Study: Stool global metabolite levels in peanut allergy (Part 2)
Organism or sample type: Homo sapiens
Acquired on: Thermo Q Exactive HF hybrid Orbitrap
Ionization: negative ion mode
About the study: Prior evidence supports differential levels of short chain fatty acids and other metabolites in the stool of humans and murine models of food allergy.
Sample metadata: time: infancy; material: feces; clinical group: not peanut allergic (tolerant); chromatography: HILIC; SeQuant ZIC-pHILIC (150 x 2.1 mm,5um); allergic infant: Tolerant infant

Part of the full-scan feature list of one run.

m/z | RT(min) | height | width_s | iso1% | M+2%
234.077 | 5.35 | 5.0e4 | 27 | - | -
157.050 | 5.35 | 4.2e4 | 10 | - | -
199.076 | 5.35 | 3.9e4 | 14 | - | -
77.768 | 5.35 | 3.8e4 | 17 | - | -
236.600 | 5.37 | 1.8e5 | 8 | - | -
247.138 | 5.37 | 5.3e4 | 31 | - | -
77.941 | 5.37 | 5.2e4 | 27 | - | -
84.008 | 5.39 | 2.4e5 | 7 | - | -
119.049 | 5.39 | 2.3e5 | 16 | - | -
121.029 | 5.39 | 2.0e5 | 13 | - | -
133.086 | 5.39 | 1.4e5 | 10 | - | -
539.287 | 5.39 | 1.4e5 | 5 | - | -
153.066 | 5.39 | 1.1e5 | 14 | - | -
244.118 | 5.39 | 1.1e5 | 11 | - | -
128.034 | 5.39 | 1.0e5 | 7 | - | -
96.224 | 5.39 | 9.5e4 | 16 | - | -
138.563 | 5.39 | 9.0e4 | 11 | - | -
482.226 | 5.39 | 4.8e4 | 39 | - | -
201.076 | 5.39 | 4.6e4 | 24 | - | -
334.151 | 5.39 | 3.8e4 | 25 | - | -
149.060 | 5.39 | 3.8e4 | 22 | - | -
249.099 | 5.42 | 2.3e5 | 24 | - | -
479.226 | 5.42 | 2.0e5 | 17 | - | -
133.991 | 5.42 | 1.9e5 | 13 | - | -
153.030 | 5.42 | 1.9e5 | 23 | - | -
345.228 | 5.42 | 1.6e5 | 18 | - | -
224.056 | 5.42 | 1.4e5 | 27 | - | -
121.064 | 5.42 | 1.1e5 | 32 | - | -
333.134 | 5.42 | 8.8e4 | 19 | - | -
183.032 | 5.42 | 4.6e4 | 32 | - | -
77.943 | 5.42 | 4.1e4 | 14 | - | -
350.172 | 5.44 | 6.9e4 | 26 | - | -
143.107 | 5.46 | 1.9e5 | 9 | - | -
178.548 | 5.46 | 1.8e5 | 4 | - | -
167.059 | 5.46 | 1.0e5 | 12 | - | -
232.082 | 5.46 | 8.8e4 | 9 | - | -
175.024 | 5.46 | 8.0e4 | 6 | - | -
232.138 | 5.46 | 8.0e4 | 21 | - | -
203.055 | 5.46 | 7.8e4 | 34 | - | -
459.200 | 5.49 | 2.0e5 | 18 | - | -
